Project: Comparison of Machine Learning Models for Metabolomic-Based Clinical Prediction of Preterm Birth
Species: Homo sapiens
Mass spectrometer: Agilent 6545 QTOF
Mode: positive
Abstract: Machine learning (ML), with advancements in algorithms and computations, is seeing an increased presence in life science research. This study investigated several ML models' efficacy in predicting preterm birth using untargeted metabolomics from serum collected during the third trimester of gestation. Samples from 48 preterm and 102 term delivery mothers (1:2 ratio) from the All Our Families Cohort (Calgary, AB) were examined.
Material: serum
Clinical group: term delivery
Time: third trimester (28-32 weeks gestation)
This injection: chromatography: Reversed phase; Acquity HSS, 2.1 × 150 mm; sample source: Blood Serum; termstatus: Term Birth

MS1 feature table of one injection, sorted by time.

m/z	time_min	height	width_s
211.130	4.99	3.4e3	3
761.448	4.99	1.9e3	15
165.088	4.99	1.2e3	4
147.043	4.99	8.2e2	4
281.098	4.99	1.2e3	9
761.947	4.99	8.4e2	15
179.064	5.00	3.0e3	4
207.099	5.00	2.7e3	6
814.481	5.00	9.2e2	15
144.044	5.00	7.7e2	3
164.557	5.00	1.4e3	3
196.094	5.00	1.3e3	5
215.125	5.00	9.4e2	4
231.122	5.01	2.9e3	3
760.945	5.01	1.6e3	14
705.912	5.01	1.5e3	14
583.331	5.01	1.3e3	3
873.015	5.01	9.4e2	14
816.481	5.01	1.9e3	14
872.515	5.01	1.9e3	12
221.114	5.01	1.7e3	9
204.103	5.01	9.7e2	5
175.073	5.02	2.0e3	3
372.224	5.02	1.5e3	3
976.571	5.02	8.0e2	12
362.189	5.03	2.4e3	3
872.013	5.03	1.5e3	13
361.182	5.04	2.5e3	8
111.080	5.04	1.8e3	4
235.094	5.04	1.8e3	4
279.119	5.04	1.3e3	4
221.077	5.04	7.1e2	4
239.089	5.05	3.7e3	5
823.485	5.05	7.9e2	17
181.083	5.05	2.2e3	3
114.091	5.06	2.3e3	4
928.048	5.06	1.5e3	13
172.075	5.06	8.1e2	4
803.478	5.06	7.4e2	19
199.094	5.07	5.6e3	3
479.244	5.07	9.6e2	5
386.273	5.07	7.1e2	9
212.059	5.08	2.6e3	6
392.232	5.08	2.5e3	8
150.090	5.08	1.9e3	12
401.177	5.08	1.6e3	5
257.172	5.08	9.4e2	3
244.108	5.08	7.4e2	3
177.088	5.09	3.1e3	4
983.582	5.09	1.6e3	13
879.520	5.09	7.8e2	15
124.557	5.10	3.2e3	7
927.548	5.10	1.6e3	14
167.593	5.10	1.1e3	5
83.085	5.10	8.0e2	6
509.291	5.10	5.6e3	5
281.174	5.10	5.3e3	3
104.044	5.10	2.2e3	7
335.136	5.11	4.1e3	5
145.070	5.11	3.6e3	5
983.080	5.11	1.1e3	13
189.088	5.11	3.4e3	4
384.203	5.11	1.4e3	3
389.213	5.11	8.3e2	6
287.145	5.12	2.7e3	22
153.090	5.13	1.6e3	9
207.062	5.13	9.0e2	4
483.293	5.14	1.3e3	3
594.360	5.15	1.0e3	4
167.070	5.15	7.8e2	4
232.985	5.16	2.9e3	8
267.994	5.16	1.2e3	7
157.133	5.17	1.7e3	3
269.098	5.18	4.0e3	4
406.214	5.18	1.3e3	4
131.107	5.19	8.3e2	8
240.120	5.20	4.7e3	3
131.085	5.20	1.2e3	4
553.318	5.20	3.7e3	5
253.104	5.20	2.5e3	5
405.208	5.20	2.2e3	7
267.155	5.20	2.2e3	3
164.104	5.20	2.1e3	3
224.125	5.21	1.3e3	3
210.109	5.21	7.7e2	4
251.124	5.22	4.1e3	8
249.109	5.22	2.4e3	6
430.299	5.22	8.4e2	7
291.111	5.23	5.0e3	11
167.106	5.23	1.5e3	4
107.512	5.23	7.5e2	3
123.057	5.24	3.5e3	11
208.130	5.24	1.2e3	7
135.044	5.24	1.2e3	4
207.158	5.24	4.5e3	9
217.106	5.24	4.4e3	4
148.543	5.24	1.0e3	4
455.187	5.24	8.1e2	3
173.080	5.25	1.5e3	4
255.120	5.26	4.7e3	7
130.123	5.26	1.7e3	3
243.120	5.27	3.3e3	5
728.749	5.27	9.4e2	4
731.756	5.27	7.4e2	4
283.114	5.27	1.4e3	6
386.240	5.29	1.5e3	5
497.308	5.29	1.1e3	7
321.130	5.29	3.1e3	7
227.089	5.29	1.9e3	4
389.179	5.29	9.7e2	6
210.146	5.29	9.7e2	3
353.119	5.30	1.7e3	3
383.202	5.30	1.4e3	5
261.109	5.31	3.1e3	4
597.344	5.31	2.3e3	5
223.072	5.31	9.1e2	7
327.140	5.32	2.1e3	4
287.124	5.32	8.9e2	4
474.325	5.32	8.0e2	7
450.240	5.33	9.0e2	4
186.148	5.33	1.2e3	3
267.156	5.34	5.2e3	3
223.093	5.34	2.3e3	7
480.284	5.34	1.8e3	7
271.078	5.34	1.7e3	3
231.023	5.34	1.4e3	3
449.233	5.34	1.4e3	8
245.114	5.35	4.0e3	4
265.103	5.36	8.4e2	11
171.049	5.36	7.3e2	4
240.193	5.38	7.5e2	3
215.065	5.39	1.2e3	9
641.370	5.40	1.2e3	5
111.080	5.40	3.9e3	10
332.178	5.40	8.5e2	6
197.116	5.41	2.3e3	3
225.109	5.41	2.0e3	9
219.098	5.42	5.4e3	3
638.723	5.43	2.0e3	4
331.171	5.43	1.2e3	11
369.150	5.43	2.6e3	4
197.078	5.43	2.1e3	4
619.749	5.43	2.0e3	4
237.109	5.44	1.5e3	8
630.740	5.44	1.2e3	3
107.070	5.44	1.0e3	3
101.043	5.45	9.7e2	3
145.016	5.45	7.9e2	3
163.133	5.45	5.0e3	3
209.114	5.45	4.8e3	4
247.085	5.45	1.6e3	3
232.189	5.46	9.1e2	3
354.193	5.47	1.0e3	4
241.104	5.48	1.3e3	12
493.260	5.48	1.1e3	8
386.240	5.48	9.3e2	4
608.375	5.48	7.0e2	4
241.203	5.48	1.4e3	4
312.177	5.48	9.2e2	3
282.205	5.49	4.9e3	4
123.080	5.49	1.1e3	5
191.067	5.50	2.7e3	4
274.175	5.50	8.5e2	6
95.085	5.50	8.4e2	4
282.167	5.50	7.1e2	6
139.006	5.51	1.8e3	4
268.085	5.51	1.0e3	4
309.165	5.51	1.0e3	7
165.067	5.51	9.8e2	3
291.179	5.51	8.9e2	2
259.117	5.51	8.2e2	3
400.288	5.51	7.5e2	8
134.546	5.52	4.1e3	4
227.059	5.52	3.8e3	4
233.075	5.52	3.0e3	4
171.101	5.52	1.8e3	3
208.085	5.52	1.8e3	2
125.541	5.52	1.5e3	4
415.162	5.52	1.2e3	2
180.033	5.52	1.2e3	4
125.096	5.52	1.0e3	3
223.130	5.52	2.4e3	10
345.187	5.53	2.8e3	10
309.129	5.53	2.1e3	4
497.307	5.53	8.4e2	6
567.333	5.53	4.5e3	6
215.127	5.54	2.8e3	3
279.119	5.54	1.5e3	9
156.560	5.54	1.2e3	4
277.101	5.54	1.3e3	4
233.137	5.54	1.2e3	3
376.204	5.54	9.9e2	5
375.197	5.55	1.5e3	10
271.151	5.55	5.6e3	11
537.286	5.56	8.1e2	7
176.104	5.57	8.5e2	3
297.130	5.58	5.0e3	5
244.169	5.58	7.8e2	3
202.017	5.58	1.7e3	4
101.059	5.58	1.7e3	6
